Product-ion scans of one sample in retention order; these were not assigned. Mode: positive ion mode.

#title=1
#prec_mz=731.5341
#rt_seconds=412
Mass | norm. int.
255.231 | 1.000
731.533 | 0.179
256.235 | 0.134
713.505 | 0.074
133.086 | 0.057
89.060 | 0.049
507.280 | 0.026
177.113 | 0.025
714.513 | 0.025
257.236 | 0.013
//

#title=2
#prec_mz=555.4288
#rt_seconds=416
Mass | norm. int.
255.232 | 1.000
256.234 | 0.174
537.400 | 0.154
555.430 | 0.075
538.404 | 0.057
133.085 | 0.039
553.339 | 0.025
89.060 | 0.024
539.400 | 0.018
257.239 | 0.017
331.172 | 0.017
177.113 | 0.015
//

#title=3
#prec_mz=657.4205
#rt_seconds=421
Mass | norm. int.
657.420 | 1.000
503.281 | 0.118
215.126 | 0.075
519.273 | 0.070
199.134 | 0.054
339.242 | 0.048
221.129 | 0.047
285.275 | 0.042
463.289 | 0.040
373.296 | 0.039
403.191 | 0.039
599.397 | 0.039
641.450 | 0.039
655.433 | 0.037
//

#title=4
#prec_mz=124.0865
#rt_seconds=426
Mass | norm. int.
124.087 | 1.000
123.091 | 0.115
//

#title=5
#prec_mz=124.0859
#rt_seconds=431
Mass | norm. int.
124.085 | 1.000
75.879 | 0.056
107.063 | 0.049
79.052 | 0.045
84.044 | 0.027
//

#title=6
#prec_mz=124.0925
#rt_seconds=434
Mass | norm. int.
82.062 | 1.000
79.056 | 0.750
//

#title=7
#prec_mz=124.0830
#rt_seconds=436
Mass | norm. int.
124.087 | 1.000
96.082 | 0.028
90.945 | 0.025
//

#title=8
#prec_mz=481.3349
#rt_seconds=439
Mass | norm. int.
283.264 | 1.000
133.085 | 0.199
284.270 | 0.162
89.060 | 0.161
102.067 | 0.053
239.237 | 0.046
243.150 | 0.035
177.115 | 0.033
298.179 | 0.031
221.230 | 0.030
168.100 | 0.026
479.334 | 0.022
97.101 | 0.022
87.042 | 0.021
//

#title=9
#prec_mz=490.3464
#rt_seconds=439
Mass | norm. int.
283.264 | 1.000
284.266 | 0.218
488.300 | 0.159
89.061 | 0.145
239.236 | 0.072
133.082 | 0.066
144.079 | 0.058
488.808 | 0.053
109.103 | 0.038
177.113 | 0.036
333.190 | 0.033
485.316 | 0.032
431.723 | 0.028
171.135 | 0.026
//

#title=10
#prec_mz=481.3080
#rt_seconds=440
Mass | norm. int.
481.307 | 1.000
283.263 | 0.398
89.060 | 0.104
133.086 | 0.100
284.266 | 0.073
177.113 | 0.053
239.239 | 0.035
221.137 | 0.033
285.270 | 0.019
199.126 | 0.015
479.342 | 0.013
87.045 | 0.012
265.164 | 0.010
155.098 | 0.009
//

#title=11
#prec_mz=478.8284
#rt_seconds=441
Mass | norm. int.
283.263 | 1.000
89.061 | 0.100
284.270 | 0.090
133.095 | 0.063
470.815 | 0.061
232.140 | 0.040
85.103 | 0.037
81.068 | 0.036
349.223 | 0.034
255.162 | 0.033
234.856 | 0.032
102.066 | 0.031
107.072 | 0.031
421.245 | 0.030
//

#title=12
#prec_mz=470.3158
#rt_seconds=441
Mass | norm. int.
283.263 | 1.000
284.269 | 0.170
166.091 | 0.102
470.313 | 0.097
239.234 | 0.086
177.111 | 0.064
89.060 | 0.061
307.216 | 0.042
123.117 | 0.039
468.327 | 0.037
178.116 | 0.036
467.836 | 0.036
80.056 | 0.035
240.247 | 0.034
//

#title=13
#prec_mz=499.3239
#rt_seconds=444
Mass | norm. int.
499.324 | 1.000
381.306 | 0.100
496.333 | 0.099
457.333 | 0.086
497.340 | 0.082
89.062 | 0.077
123.121 | 0.068
379.327 | 0.055
262.267 | 0.052
137.007 | 0.051
177.148 | 0.051
496.432 | 0.051
124.118 | 0.048
375.212 | 0.048
//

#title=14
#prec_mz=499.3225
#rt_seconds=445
Mass | norm. int.
499.324 | 1.000
497.346 | 0.143
261.254 | 0.128
298.200 | 0.105
268.977 | 0.087
152.159 | 0.085
255.228 | 0.085
133.083 | 0.079
183.165 | 0.079
89.057 | 0.076
95.087 | 0.073
155.090 | 0.073
193.048 | 0.073
257.231 | 0.070
//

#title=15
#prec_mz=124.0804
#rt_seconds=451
Mass | norm. int.
115.022 | 1.000
//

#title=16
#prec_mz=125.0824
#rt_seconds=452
Mass | norm. int.
125.085 | 1.000
96.046 | 0.113
114.960 | 0.100
//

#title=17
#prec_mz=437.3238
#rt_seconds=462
Mass | norm. int.
437.327 | 1.000
98.984 | 0.426
124.034 | 0.034
298.107 | 0.031
150.114 | 0.027
267.177 | 0.027
322.184 | 0.027
275.281 | 0.024
80.975 | 0.022
397.215 | 0.021
432.674 | 0.021
249.253 | 0.020
318.318 | 0.020
239.147 | 0.019
//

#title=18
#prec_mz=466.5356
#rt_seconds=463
Mass | norm. int.
466.539 | 1.000
384.723 | 0.102
349.313 | 0.091
173.114 | 0.086
83.086 | 0.083
299.041 | 0.078
290.299 | 0.075
298.835 | 0.075
283.169 | 0.070
257.264 | 0.065
221.197 | 0.062
451.130 | 0.059
151.100 | 0.056
153.006 | 0.054
//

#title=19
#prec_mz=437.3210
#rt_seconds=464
Mass | norm. int.
437.322 | 1.000
98.984 | 0.932
116.989 | 0.132
227.203 | 0.054
283.274 | 0.054
98.962 | 0.051
377.233 | 0.049
324.241 | 0.044
407.262 | 0.044
217.146 | 0.042
285.741 | 0.039
262.903 | 0.037
267.164 | 0.034
117.069 | 0.032
//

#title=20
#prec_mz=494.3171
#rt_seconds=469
Mass | norm. int.
494.314 | 1.000
227.201 | 0.453
171.137 | 0.284
133.085 | 0.204
109.100 | 0.104
168.105 | 0.100
253.156 | 0.097
219.216 | 0.090
183.213 | 0.086
399.333 | 0.086
421.123 | 0.086
177.110 | 0.083
462.420 | 0.083
221.135 | 0.080
//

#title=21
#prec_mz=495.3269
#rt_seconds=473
Mass | norm. int.
495.323 | 1.000
311.294 | 0.632
89.059 | 0.223
312.297 | 0.159
133.085 | 0.116
177.112 | 0.074
221.137 | 0.055
267.268 | 0.036
199.125 | 0.025
155.099 | 0.024
81.071 | 0.022
313.303 | 0.020
493.334 | 0.017
95.089 | 0.017
//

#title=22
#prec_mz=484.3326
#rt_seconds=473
Mass | norm. int.
311.296 | 1.000
312.296 | 0.251
173.159 | 0.085
133.083 | 0.077
166.087 | 0.074
313.305 | 0.073
99.119 | 0.064
464.402 | 0.059
267.261 | 0.056
89.055 | 0.054
145.077 | 0.054
437.235 | 0.054
301.059 | 0.051
87.039 | 0.050
//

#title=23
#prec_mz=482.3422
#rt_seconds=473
Mass | norm. int.
311.296 | 1.000
312.296 | 0.325
480.540 | 0.089
117.093 | 0.066
85.102 | 0.063
480.300 | 0.060
133.084 | 0.054
97.099 | 0.052
95.084 | 0.051
377.219 | 0.049
125.131 | 0.048
480.574 | 0.047
266.256 | 0.046
265.168 | 0.045
//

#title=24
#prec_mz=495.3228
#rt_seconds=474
Mass | norm. int.
495.322 | 1.000
311.295 | 0.353
312.296 | 0.067
89.058 | 0.048
133.083 | 0.037
177.108 | 0.023
493.352 | 0.015
137.137 | 0.015
492.313 | 0.014
178.115 | 0.013
484.833 | 0.012
266.161 | 0.010
131.070 | 0.010
219.118 | 0.010
//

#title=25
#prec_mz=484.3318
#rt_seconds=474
Mass | norm. int.
311.294 | 1.000
312.300 | 0.236
89.061 | 0.107
166.089 | 0.078
144.076 | 0.049
177.110 | 0.048
437.248 | 0.048
481.293 | 0.044
273.226 | 0.043
249.264 | 0.042
192.184 | 0.041
85.100 | 0.040
232.131 | 0.038
135.121 | 0.035
//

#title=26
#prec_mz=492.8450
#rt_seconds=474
Mass | norm. int.
311.293 | 1.000
312.297 | 0.153
89.059 | 0.146
177.110 | 0.076
133.088 | 0.064
98.983 | 0.062
267.272 | 0.059
254.137 | 0.050
146.092 | 0.047
90.063 | 0.046
200.132 | 0.042
255.810 | 0.034
362.723 | 0.031
321.734 | 0.030
//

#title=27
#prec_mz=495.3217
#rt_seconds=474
Mass | norm. int.
495.324 | 1.000
311.296 | 0.224
89.059 | 0.031
177.110 | 0.028
131.069 | 0.016
312.296 | 0.016
484.828 | 0.015
267.271 | 0.013
210.124 | 0.012
95.083 | 0.011
493.557 | 0.011
486.244 | 0.010
484.325 | 0.010
133.080 | 0.010
//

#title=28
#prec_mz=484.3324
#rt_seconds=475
Mass | norm. int.
311.295 | 1.000
312.297 | 0.336
188.105 | 0.073
166.094 | 0.050
177.111 | 0.049
351.204 | 0.049
441.300 | 0.048
481.350 | 0.045
482.271 | 0.043
343.234 | 0.042
365.265 | 0.040
301.217 | 0.037
309.037 | 0.036
468.281 | 0.036
//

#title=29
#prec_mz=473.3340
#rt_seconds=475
Mass | norm. int.
311.293 | 1.000
312.300 | 0.535
133.085 | 0.529
89.059 | 0.244
177.112 | 0.170
221.137 | 0.136
471.330 | 0.089
249.253 | 0.066
95.090 | 0.054
90.063 | 0.052
457.286 | 0.052
267.264 | 0.041
373.226 | 0.040
164.108 | 0.038
//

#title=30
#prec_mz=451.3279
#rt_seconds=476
Mass | norm. int.
311.295 | 1.000
312.299 | 0.341
89.059 | 0.261
133.085 | 0.255
177.111 | 0.156
134.087 | 0.063
98.983 | 0.061
117.091 | 0.058
321.148 | 0.055
257.236 | 0.051
449.194 | 0.051
85.101 | 0.050
99.116 | 0.050
308.069 | 0.048
//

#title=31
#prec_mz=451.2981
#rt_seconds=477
Mass | norm. int.
451.293 | 1.000
311.292 | 0.440
133.087 | 0.422
312.298 | 0.376
449.288 | 0.120
267.269 | 0.117
448.280 | 0.105
113.132 | 0.087
176.974 | 0.084
183.173 | 0.084
256.233 | 0.084
398.823 | 0.084
97.094 | 0.078
405.218 | 0.075
//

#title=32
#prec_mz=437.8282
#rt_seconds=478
Mass | norm. int.
98.984 | 1.000
311.300 | 0.273
116.992 | 0.195
303.051 | 0.101
86.042 | 0.094
435.265 | 0.094
436.245 | 0.091
169.194 | 0.073
117.096 | 0.063
419.368 | 0.063
283.177 | 0.053
253.041 | 0.051
268.171 | 0.051
113.134 | 0.048
//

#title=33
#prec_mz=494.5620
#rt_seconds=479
Mass | norm. int.
494.564 | 1.000
311.293 | 0.216
312.294 | 0.111
439.349 | 0.049
210.123 | 0.047
440.329 | 0.047
147.119 | 0.044
163.099 | 0.044
492.440 | 0.042
177.106 | 0.041
254.096 | 0.038
437.193 | 0.036
231.084 | 0.034
417.392 | 0.033
//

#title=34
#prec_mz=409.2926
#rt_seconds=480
Mass | norm. int.
409.295 | 1.000
89.061 | 0.064
378.161 | 0.045
391.367 | 0.038
//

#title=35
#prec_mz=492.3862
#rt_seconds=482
Mass | norm. int.
311.294 | 1.000
312.297 | 0.213
98.980 | 0.116
213.012 | 0.097
103.039 | 0.094
242.284 | 0.091
378.463 | 0.085
203.113 | 0.082
312.271 | 0.071
471.363 | 0.065
449.842 | 0.062
277.310 | 0.054
240.150 | 0.048
//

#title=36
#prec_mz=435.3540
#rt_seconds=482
Mass | norm. int.
98.984 | 1.000
267.170 | 0.106
422.159 | 0.083
195.119 | 0.080
116.994 | 0.076
80.976 | 0.066
125.068 | 0.059
190.962 | 0.059
213.974 | 0.054
122.107 | 0.050
239.248 | 0.050
210.994 | 0.047
399.050 | 0.045
//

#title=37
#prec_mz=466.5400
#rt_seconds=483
Mass | norm. int.
83.089 | 1.000
349.817 | 0.850
464.281 | 0.725
299.059 | 0.675
333.980 | 0.650
360.000 | 0.625
343.804 | 0.575
431.307 | 0.550
341.817 | 0.525
//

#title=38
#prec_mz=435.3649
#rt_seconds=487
Mass | norm. int.
98.984 | 1.000
267.167 | 0.112
116.994 | 0.100
280.038 | 0.055
168.043 | 0.052
179.001 | 0.052
364.159 | 0.048
433.289 | 0.048
227.079 | 0.040
169.191 | 0.038
229.005 | 0.037
316.849 | 0.037
375.112 | 0.035
197.011 | 0.033
//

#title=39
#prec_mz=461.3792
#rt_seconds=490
Mass | norm. int.
311.293 | 1.000
312.296 | 0.271
313.292 | 0.131
179.100 | 0.098
85.102 | 0.085
223.068 | 0.082
146.057 | 0.072
420.386 | 0.072
329.903 | 0.069
171.011 | 0.062
355.333 | 0.062
386.818 | 0.062
//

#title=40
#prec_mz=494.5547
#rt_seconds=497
Mass | norm. int.
98.983 | 1.000
477.822 | 0.490
117.094 | 0.351
175.159 | 0.351
269.177 | 0.340
451.761 | 0.330
99.118 | 0.319
131.094 | 0.298
206.110 | 0.298
268.169 | 0.298
409.119 | 0.277
457.338 | 0.277
225.141 | 0.255
326.158 | 0.245
//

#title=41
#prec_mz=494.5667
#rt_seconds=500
Mass | norm. int.
494.566 | 1.000
267.170 | 0.079
152.045 | 0.055
167.181 | 0.053
492.548 | 0.051
441.808 | 0.048
169.100 | 0.046
337.214 | 0.046
446.756 | 0.046
491.192 | 0.046
457.330 | 0.044
492.267 | 0.044
345.236 | 0.040
255.220 | 0.038
//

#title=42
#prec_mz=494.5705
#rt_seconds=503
Mass | norm. int.
494.568 | 1.000
98.983 | 0.141
111.120 | 0.108
255.233 | 0.072
484.406 | 0.064
211.208 | 0.056
267.178 | 0.054
177.112 | 0.052
268.177 | 0.050
215.161 | 0.046
134.091 | 0.044
325.144 | 0.040
162.909 | 0.038
294.890 | 0.038
//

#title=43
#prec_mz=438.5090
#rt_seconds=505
Mass | norm. int.
98.984 | 1.000
438.503 | 0.706
100.989 | 0.116
116.994 | 0.088
152.010 | 0.088
152.061 | 0.074
320.191 | 0.067
417.794 | 0.062
394.033 | 0.059
310.317 | 0.057
225.223 | 0.055
269.099 | 0.055
421.412 | 0.050
399.344 | 0.040
//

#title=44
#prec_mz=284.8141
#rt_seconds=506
Mass | norm. int.
238.263 | 1.000
85.031 | 0.837
107.070 | 0.814
125.136 | 0.697
133.088 | 0.697
265.110 | 0.628
266.255 | 0.535
120.076 | 0.488
81.068 | 0.465
267.293 | 0.442
259.896 | 0.372
//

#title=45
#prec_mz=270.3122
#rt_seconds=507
Mass | norm. int.
270.315 | 1.000
254.246 | 0.128
114.090 | 0.075
148.085 | 0.066
224.869 | 0.062
228.232 | 0.053
253.871 | 0.050
228.149 | 0.046
227.251 | 0.043
250.992 | 0.037
//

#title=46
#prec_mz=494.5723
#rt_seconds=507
Mass | norm. int.
494.565 | 1.000
492.563 | 0.076
491.461 | 0.046
209.120 | 0.044
160.907 | 0.043
474.500 | 0.040
104.070 | 0.038
98.984 | 0.037
460.415 | 0.035
424.266 | 0.033
243.130 | 0.030
//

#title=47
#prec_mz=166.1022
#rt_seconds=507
Mass | norm. int.
124.087 | 1.000
148.086 | 0.089
125.082 | 0.087
102.948 | 0.065
164.120 | 0.057
83.050 | 0.054
84.045 | 0.049
//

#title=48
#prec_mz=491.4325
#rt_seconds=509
Mass | norm. int.
491.437 | 1.000
385.373 | 0.406
229.055 | 0.376
378.201 | 0.376
133.085 | 0.346
477.374 | 0.307
253.121 | 0.297
239.144 | 0.267
353.265 | 0.267
89.060 | 0.257
424.140 | 0.257
99.121 | 0.248
317.842 | 0.238
335.068 | 0.238
//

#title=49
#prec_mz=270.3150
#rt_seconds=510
Mass | norm. int.
270.318 | 1.000
250.947 | 0.125
218.989 | 0.092
152.124 | 0.080
167.042 | 0.074
193.197 | 0.062
251.161 | 0.057
255.049 | 0.051
//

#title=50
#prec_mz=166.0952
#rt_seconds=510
Mass | norm. int.
166.098 | 1.000
124.088 | 0.834
148.086 | 0.147
142.971 | 0.079
83.059 | 0.068
149.070 | 0.050
//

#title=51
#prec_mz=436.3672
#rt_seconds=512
Mass | norm. int.
98.984 | 1.000
116.995 | 0.117
434.296 | 0.061
343.019 | 0.033
145.023 | 0.025
119.000 | 0.024
406.257 | 0.024
98.946 | 0.020
347.261 | 0.020
285.191 | 0.019
196.990 | 0.018
229.007 | 0.018
198.011 | 0.017
267.170 | 0.017
//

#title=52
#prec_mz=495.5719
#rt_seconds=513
Mass | norm. int.
495.570 | 1.000
493.554 | 0.205
439.234 | 0.119
384.852 | 0.116
98.983 | 0.092
190.884 | 0.089
283.171 | 0.085
486.781 | 0.085
203.130 | 0.082
375.234 | 0.079
175.150 | 0.075
269.290 | 0.072
103.033 | 0.068
234.139 | 0.068
//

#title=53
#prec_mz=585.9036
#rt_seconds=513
Mass | norm. int.
227.201 | 1.000
585.911 | 0.251
117.094 | 0.164
228.201 | 0.154
582.370 | 0.114
216.137 | 0.112
135.114 | 0.097
175.133 | 0.084
204.160 | 0.077
389.256 | 0.077
567.504 | 0.077
115.116 | 0.074
173.878 | 0.074
435.371 | 0.072
//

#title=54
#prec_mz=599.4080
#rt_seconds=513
Mass | norm. int.
227.202 | 1.000
185.134 | 0.228
87.046 | 0.183
233.182 | 0.128
81.033 | 0.114
470.331 | 0.114
251.167 | 0.111
596.907 | 0.104
383.739 | 0.100
231.193 | 0.097
307.291 | 0.097
389.207 | 0.097
215.162 | 0.093
261.174 | 0.090
//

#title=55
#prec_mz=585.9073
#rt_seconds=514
Mass | norm. int.
227.202 | 1.000
585.902 | 0.351
117.089 | 0.216
199.172 | 0.161
255.228 | 0.161
228.201 | 0.132
558.007 | 0.132
233.174 | 0.109
124.080 | 0.101
583.417 | 0.098
567.143 | 0.095
315.264 | 0.089
175.129 | 0.086
577.391 | 0.086
//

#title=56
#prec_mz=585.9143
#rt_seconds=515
Mass | norm. int.
227.201 | 1.000
585.912 | 0.592
583.389 | 0.272
582.875 | 0.223
117.093 | 0.219
228.205 | 0.219
255.233 | 0.214
116.118 | 0.204
175.131 | 0.204
559.361 | 0.189
311.291 | 0.165
333.193 | 0.151
367.279 | 0.151
577.889 | 0.151
//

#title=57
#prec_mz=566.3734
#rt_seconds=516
Mass | norm. int.
566.372 | 1.000
227.203 | 0.227
282.279 | 0.176
310.315 | 0.059
228.199 | 0.045
563.372 | 0.038
564.623 | 0.037
285.819 | 0.034
274.251 | 0.031
255.164 | 0.030
312.306 | 0.030
327.215 | 0.030
563.901 | 0.030
199.171 | 0.028
//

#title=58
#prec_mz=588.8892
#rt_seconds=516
Mass | norm. int.
588.893 | 1.000
586.395 | 0.292
115.112 | 0.225
117.093 | 0.187
173.138 | 0.181
291.220 | 0.165
173.157 | 0.136
228.204 | 0.121
586.020 | 0.121
116.115 | 0.114
115.078 | 0.111
175.135 | 0.105
235.157 | 0.105
586.890 | 0.105
//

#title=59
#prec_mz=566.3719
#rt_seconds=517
Mass | norm. int.
566.372 | 1.000
227.200 | 0.182
228.209 | 0.065
564.399 | 0.065
282.282 | 0.060
255.232 | 0.048
310.316 | 0.034
87.042 | 0.027
544.493 | 0.027
551.719 | 0.027
127.113 | 0.026
279.184 | 0.026
399.195 | 0.026
563.806 | 0.025
//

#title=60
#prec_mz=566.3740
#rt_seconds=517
Mass | norm. int.
566.373 | 1.000
227.202 | 0.147
283.266 | 0.073
310.309 | 0.062
282.278 | 0.061
564.390 | 0.050
228.202 | 0.039
563.866 | 0.035
563.384 | 0.028
415.227 | 0.023
156.025 | 0.023
301.198 | 0.023
183.049 | 0.022
227.162 | 0.022
//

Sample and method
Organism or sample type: Homo sapiens
Acquired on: maXis impact HD
Sample: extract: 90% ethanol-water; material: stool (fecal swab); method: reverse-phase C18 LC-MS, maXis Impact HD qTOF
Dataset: American Gut Phase 1 - Metabolomics
